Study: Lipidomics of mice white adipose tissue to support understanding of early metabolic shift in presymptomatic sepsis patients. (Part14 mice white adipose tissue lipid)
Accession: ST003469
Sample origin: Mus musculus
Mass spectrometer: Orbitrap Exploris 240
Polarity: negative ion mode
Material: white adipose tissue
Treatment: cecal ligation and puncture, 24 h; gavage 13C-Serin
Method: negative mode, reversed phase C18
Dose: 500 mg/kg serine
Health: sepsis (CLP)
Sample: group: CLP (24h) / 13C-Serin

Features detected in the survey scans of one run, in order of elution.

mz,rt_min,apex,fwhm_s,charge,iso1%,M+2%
277.184,6.64,4.5e5,6,-,-,-
554.222,6.64,4.4e5,5,-,-,-
530.353,6.64,4.2e5,5,-,-,-
291.200,6.64,4.0e5,6,-,-,-
931.678,6.64,3.7e5,7,1,66,26
309.174,6.64,2.9e5,5,-,-,-
550.484,6.64,2.3e5,6,1,38,-
293.179,6.64,2.1e5,7,-,-,-
397.226,6.64,2.1e5,5,-,-,-
440.889,6.64,2.1e5,11,-,-,-
695.406,6.64,2.0e5,5,1,42,-
685.378,6.64,2.0e5,5,1,45,-
574.360,6.64,1.8e5,5,-,-,-
619.286,6.64,1.8e5,5,-,-,-
337.205,6.64,1.7e5,5,-,-,-
896.567,6.64,1.7e5,3,-,-,-
597.304,6.64,1.5e5,7,1,39,-
634.334,6.64,1.5e5,5,-,-,-
608.258,6.64,1.5e5,7,-,-,-
586.461,6.65,1.0e6,7,1,35,32
575.357,6.65,3.5e5,6,1,39,-
343.994,6.65,2.4e5,9,-,-,-
563.334,6.65,2.3e5,9,-,-,-
778.443,6.65,2.1e5,7,1,73,-
305.215,6.65,2.0e5,7,-,-,-
953.122,6.65,1.5e5,8,-,-,-
994.612,6.65,1.4e5,5,1,74,-
885.549,6.67,9.5e5,7,1,60,21
239.903,6.67,2.9e5,25,-,-,-
522.195,6.67,1.9e5,20,-,-,-
954.122,6.67,1.8e5,8,1,76,-
856.455,6.68,6.9e5,5,1,44,14
840.413,6.68,2.4e5,7,1,44,65
839.407,6.68,2.2e5,7,-,-,-
686.549,6.68,1.6e5,5,-,-,-
762.469,6.69,1.0e6,7,1,46,10
737.536,6.69,7.9e5,6,1,44,33
664.477,6.69,6.9e5,9,1,40,11
892.426,6.69,3.9e5,7,1,42,19
828.461,6.69,3.9e5,5,1,54,79
892.488,6.69,3.2e5,7,1,74,-
764.556,6.69,2.8e5,6,1,49,-
799.526,6.69,2.2e5,7,-,-,-
894.548,6.69,1.7e5,10,1,54,-
830.385,6.69,1.5e5,5,-,-,-
870.506,6.69,1.5e5,6,-,-,-
824.439,6.70,5.7e5,7,1,49,15
879.214,6.70,3.1e5,16,-,-,-
815.552,6.71,1.0e6,7,1,40,12
860.537,6.71,3.9e5,9,1,52,34
1397.047,6.71,3.3e5,6,1,94,50
945.510,6.71,2.7e5,6,1,50,17
883.539,6.71,2.5e5,7,1,33,-
954.398,6.71,2.0e5,6,1,42,-
877.523,6.72,5.8e5,7,1,51,17
794.554,6.72,3.1e5,9,1,50,-
676.477,6.73,1.5e5,6,1,69,-
859.533,6.74,7.7e5,9,-,-,-
636.262,6.74,2.3e5,7,1,30,64
623.395,6.74,1.6e5,5,-,-,-
817.157,6.75,1.1e6,7,1,75,62
939.160,6.75,7.2e5,7,1,82,82
727.107,6.75,5.9e5,6,1,72,50
712.492,6.75,2.8e5,8,-,-,-
627.369,6.76,1.9e5,8,-,-,-
1041.486,6.78,1.8e5,8,-,-,-
977.538,6.78,1.5e5,7,-,-,-
758.534,6.79,9.2e5,12,1,48,-
840.531,6.79,4.3e5,7,1,54,49
738.506,6.79,3.9e5,8,1,45,-
986.533,6.79,2.7e5,7,1,57,24
902.522,6.79,1.9e5,8,1,60,-
980.517,6.80,6.9e5,7,1,54,22
810.565,6.80,6.4e5,25,1,51,-
1048.504,6.80,3.0e5,9,1,53,-
867.549,6.80,1.8e5,9,1,61,-
1110.476,6.80,1.8e5,9,1,46,23
1109.475,6.80,1.6e5,7,-,-,-
765.576,6.80,1.6e5,8,1,56,-
934.521,6.80,1.4e5,9,1,83,37
1055.537,6.80,1.4e5,8,1,66,-
814.560,6.81,1.9e5,11,-,-,-
836.581,6.81,1.4e5,23,-,-,-
808.549,6.82,2.3e5,14,-,-,-
803.104,6.85,5.6e5,9,1,71,56
762.508,6.85,3.2e5,9,1,50,19
818.516,6.85,2.2e5,7,1,61,16
746.512,6.86,7.9e5,9,1,46,-
770.512,6.86,4.8e5,8,1,50,15
271.921,6.86,1.8e5,28,-,-,-
210.950,6.87,7.6e5,34,-,-,-
732.495,6.88,5.3e5,10,1,50,-
912.564,6.90,1.8e5,14,1,31,-
885.549,6.91,4.2e5,9,1,48,19
229.874,6.91,2.6e5,38,-,-,-
878.582,6.92,5.9e5,13,-,-,-
850.454,6.93,1.4e5,16,-,-,-
945.565,6.94,1.7e5,13,-,-,-
682.482,6.94,1.5e5,10,1,37,-
788.484,6.95,1.9e5,11,1,48,-
664.333,6.96,1.7e5,7,1,37,65
760.554,6.97,9.2e5,11,1,47,13
820.570,6.97,2.1e5,13,1,47,-
944.563,6.99,3.0e5,13,-,-,-
1006.534,6.99,1.8e5,13,1,59,-
877.124,6.99,1.8e5,16,-,-,-
879.585,6.99,1.5e5,12,1,24,-
263.889,6.99,1.4e5,18,-,-,-
221.842,7.01,4.7e5,17,-,-,-
205.840,7.01,3.1e5,18,-,-,-
504.135,7.01,1.9e5,20,-,-,-
734.294,7.01,1.6e5,6,1,42,92
494.106,7.01,1.6e5,16,1,25,40
746.535,7.01,1.5e5,4,-,-,-
219.845,7.02,6.7e5,17,-,-,-
255.822,7.02,1.5e5,15,-,-,-
696.497,7.03,2.8e5,7,1,39,-
502.138,7.03,2.7e5,24,-,-,-
261.892,7.03,2.1e5,18,-,-,-
207.837,7.04,3.0e5,18,-,-,-
856.510,7.04,2.5e5,7,1,53,-
492.109,7.04,1.6e5,16,-,-,-
257.819,7.04,1.4e5,15,-,-,-
918.483,7.05,1.8e5,8,1,70,-
632.466,7.06,2.0e5,11,1,39,-
773.580,7.06,1.9e5,8,1,60,16
902.591,7.06,1.8e5,9,1,58,16
712.491,7.07,8.1e5,7,1,48,-
838.540,7.07,2.1e5,9,1,42,-
644.466,7.09,8.2e5,8,1,41,12
796.549,7.10,3.3e5,9,1,48,18
981.522,7.13,2.6e5,9,1,58,-
890.523,7.13,1.8e5,8,1,55,34
685.378,7.13,1.4e5,7,1,55,-
786.564,7.13,1.4e5,27,-,-,-
596.489,7.14,9.4e5,7,1,36,11
912.518,7.14,4.3e5,9,1,49,19
671.407,7.14,3.1e5,6,1,38,-
1036.460,7.14,2.4e5,9,1,49,29
967.471,7.14,2.3e5,10,1,58,-
1104.448,7.14,1.5e5,8,1,50,-
906.501,7.15,1.1e6,9,1,51,17
720.222,7.15,1.1e6,7,1,53,55
766.515,7.15,6.4e5,9,1,51,38
664.477,7.15,5.1e5,9,-,-,-
974.488,7.15,4.6e5,9,1,60,23
661.377,7.15,3.6e5,6,1,41,42
828.506,7.15,3.5e5,8,1,45,-
586.460,7.15,3.4e5,9,1,36,43
793.534,7.15,2.7e5,9,1,44,22
550.484,7.15,2.4e5,7,1,38,-
1035.458,7.15,1.7e5,8,-,-,-
708.497,7.15,1.6e5,8,-,-,-
896.478,7.15,1.4e5,10,-,-,-
526.483,7.16,7.4e5,7,1,31,8
887.193,7.16,6.7e5,6,1,73,61
701.297,7.16,4.0e5,8,1,58,30
860.504,7.16,2.4e5,7,1,40,25
1042.476,7.16,1.8e5,9,1,64,-
916.146,7.17,7.2e5,6,1,60,56
906.118,7.17,6.9e5,6,1,61,85
814.560,7.17,3.4e5,12,-,-,-
710.193,7.17,2.7e5,7,1,60,80
898.087,7.17,2.5e5,6,1,65,45
863.162,7.17,2.3e5,6,1,72,81
896.089,7.17,2.2e5,6,1,72,-
651.349,7.17,1.5e5,9,1,49,-
562.461,7.18,1.0e6,8,1,37,32
665.480,7.18,2.4e5,9,-,-,-
589.480,7.19,5.5e5,8,1,36,-
817.157,7.19,3.4e5,8,1,80,63
894.155,7.19,3.2e5,11,-,-,-
895.154,7.19,3.1e5,14,-,-,-
613.480,7.19,1.6e5,10,-,-,-
554.479,7.20,6.5e5,7,1,43,9
862.556,7.20,2.5e5,8,-,-,-
727.107,7.20,1.7e5,8,1,68,50
544.450,7.21,2.2e5,5,1,31,35
815.564,7.21,2.0e5,12,-,-,-
571.469,7.21,1.9e5,5,-,-,-
985.471,7.21,1.8e5,7,-,-,-
1015.507,7.22,6.7e5,7,1,57,-
622.466,7.22,3.8e5,7,1,45,-
1021.522,7.22,2.0e5,7,1,65,-
984.466,7.22,1.6e5,9,-,-,-
953.536,7.23,1.1e6,7,1,57,18
861.551,7.23,5.0e5,8,-,-,-
738.507,7.23,4.9e5,12,1,48,-
893.155,7.23,3.5e5,12,-,-,-
1083.494,7.23,3.0e5,6,1,50,-
231.932,7.23,2.2e5,17,-,-,-
1030.468,7.23,1.9e5,7,1,54,-
896.153,7.25,1.7e5,11,-,-,-
983.518,7.26,1.7e5,7,-,-,-
491.359,7.27,3.1e5,17,-,-,-
297.047,7.27,2.2e5,20,-,-,-
615.496,7.27,2.1e5,7,1,35,-
1031.537,7.27,1.8e5,9,-,-,-
371.066,7.27,1.6e5,10,-,-,-
1018.491,7.27,1.5e5,9,-,-,-
